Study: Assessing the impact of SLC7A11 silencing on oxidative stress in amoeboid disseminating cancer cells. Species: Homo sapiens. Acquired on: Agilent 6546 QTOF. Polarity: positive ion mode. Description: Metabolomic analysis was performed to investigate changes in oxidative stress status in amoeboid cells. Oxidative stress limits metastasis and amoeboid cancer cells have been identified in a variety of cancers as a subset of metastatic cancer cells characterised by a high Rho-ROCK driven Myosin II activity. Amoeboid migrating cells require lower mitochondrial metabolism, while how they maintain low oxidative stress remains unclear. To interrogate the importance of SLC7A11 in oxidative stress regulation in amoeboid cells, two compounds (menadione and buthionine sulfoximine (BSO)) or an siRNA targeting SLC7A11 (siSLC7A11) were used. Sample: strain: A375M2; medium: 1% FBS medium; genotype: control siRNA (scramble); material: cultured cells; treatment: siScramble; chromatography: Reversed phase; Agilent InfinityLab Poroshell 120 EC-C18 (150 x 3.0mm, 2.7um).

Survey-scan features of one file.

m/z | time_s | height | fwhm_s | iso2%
301.196 | 852 | 5.6e3 | 11 | -
247.204 | 852 | 5.2e3 | 16 | -
200.236 | 855 | 6.5e3 | 6 | -
202.215 | 855 | 6.2e3 | 3 | -
295.149 | 855 | 5.8e3 | 9 | -
490.295 | 856 | 6.9e3 | 12 | -
289.139 | 856 | 6.7e3 | 9 | -
610.803 | 857 | 6.6e3 | 101 | -
235.204 | 858 | 5.8e3 | 18 | -
356.277 | 859 | 5.2e3 | 5 | -
418.876 | 860 | 6.8e3 | 156 | -
424.108 | 862 | 1.5e4 | 6 | -
514.297 | 862 | 1.5e4 | 6 | -
267.118 | 863 | 6.1e3 | 6 | -
589.449 | 865 | 1.7e4 | 6 | -
360.272 | 865 | 1.3e4 | 5 | -
345.309 | 867 | 2.6e4 | 5 | -
355.329 | 867 | 1.1e4 | 6 | -
300.082 | 867 | 6.9e3 | 5 | -
259.052 | 868 | 5.3e3 | 8 | -
467.392 | 869 | 9.5e3 | 5 | -
270.277 | 870 | 6.3e3 | 5 | -
163.107 | 870 | 5.6e3 | 4 | -
320.850 | 871 | 5.8e3 | 165 | -
608.230 | 872 | 1.0e4 | 6 | -
626.241 | 872 | 7.6e3 | 6 | -
336.176 | 873 | 1.2e4 | 6 | -
281.097 | 875 | 6.4e3 | 7 | -
320.292 | 875 | 5.2e3 | 5 | -
337.196 | 876 | 1.2e4 | 7 | -
226.251 | 878 | 8.3e3 | 6 | -
196.916 | 878 | 7.6e3 | 47 | -
183.111 | 878 | 5.2e3 | 5 | -
523.176 | 879 | 1.2e4 | 6 | -
202.923 | 879 | 1.0e4 | 283 | -
267.645 | 879 | 5.5e3 | 28 | -
362.323 | 879 | 5.2e3 | 4 | -
218.888 | 880 | 9.6e3 | 189 | -
373.217 | 880 | 9.5e3 | 11 | -
518.318 | 881 | 2.5e4 | 52 | -
213.144 | 882 | 1.1e4 | 6 | -
491.126 | 882 | 9.0e3 | 4 | -
426.367 | 883 | 5.4e3 | 4 | -
519.320 | 884 | 1.1e4 | 54 | -
352.350 | 884 | 6.6e3 | 9 | -
195.090 | 884 | 5.3e3 | 4 | -
282.903 | 884 | 5.0e3 | 182 | -
212.117 | 885 | 1.4e4 | 6 | -
119.085 | 887 | 1.7e4 | 5 | -
236.909 | 887 | 5.6e3 | 29 | -
191.105 | 888 | 1.4e4 | 5 | -
172.168 | 888 | 7.1e3 | 5 | -
142.158 | 888 | 5.5e3 | 4 | -
438.295 | 891 | 5.8e3 | 51 | -
355.329 | 893 | 1.1e4 | 6 | -
214.926 | 893 | 1.0e4 | 12 | -
239.965 | 893 | 7.4e3 | 200 | -
271.272 | 894 | 1.3e4 | 8 | -
279.155 | 894 | 9.6e3 | 8 | -
296.329 | 895 | 5.3e3 | 11 | -
453.208 | 896 | 1.1e4 | 6 | -
632.785 | 896 | 5.2e3 | 29 | -
240.231 | 897 | 1.2e4 | 6 | -
285.288 | 897 | 9.6e3 | 6 | -
377.348 | 897 | 8.6e3 | 7 | -
301.283 | 898 | 2.2e4 | 6 | -
320.329 | 898 | 7.9e3 | 8 | -
567.275 | 899 | 9.7e3 | 6 | -
340.280 | 900 | 2.0e4 | 5 | -
256.262 | 900 | 5.1e3 | 6 | -
240.134 | 901 | 1.4e4 | 5 | -
295.067 | 901 | 1.3e4 | 5 | -
230.246 | 901 | 1.1e4 | 6 | -
539.150 | 901 | 9.2e3 | 5 | -
304.885 | 901 | 8.6e3 | 194 | -
218.153 | 901 | 7.6e3 | 6 | -
431.196 | 903 | 6.5e3 | 5 | -
282.891 | 903 | 6.1e3 | 60 | -
323.144 | 903 | 5.4e3 | 14 | -
362.324 | 905 | 1.6e4 | 6 | -
384.306 | 905 | 1.0e4 | 7 | -
318.277 | 905 | 5.5e3 | 6 | -
268.298 | 906 | 5.3e3 | 11 | -
186.221 | 907 | 1.3e4 | 6 | -
224.236 | 907 | 6.2e3 | 7 | -
266.282 | 907 | 6.1e3 | 8 | -
522.352 | 907 | 6.1e3 | 32 | -
238.252 | 907 | 6.0e3 | 7 | -
283.309 | 907 | 5.2e3 | 7 | -
196.204 | 907 | 5.1e3 | 5 | -
397.340 | 908 | 2.0e4 | 7 | -
326.314 | 908 | 8.0e3 | 5 | -
252.267 | 908 | 5.5e3 | 7 | -
241.262 | 908 | 5.1e3 | 7 | -
548.337 | 909 | 8.2e3 | 12 | -
269.292 | 909 | 5.4e3 | 9 | -
331.247 | 910 | 2.1e4 | 6 | -
240.230 | 910 | 1.5e4 | 6 | -
288.288 | 910 | 1.3e4 | 5 | -
500.376 | 910 | 5.8e3 | 13 | -
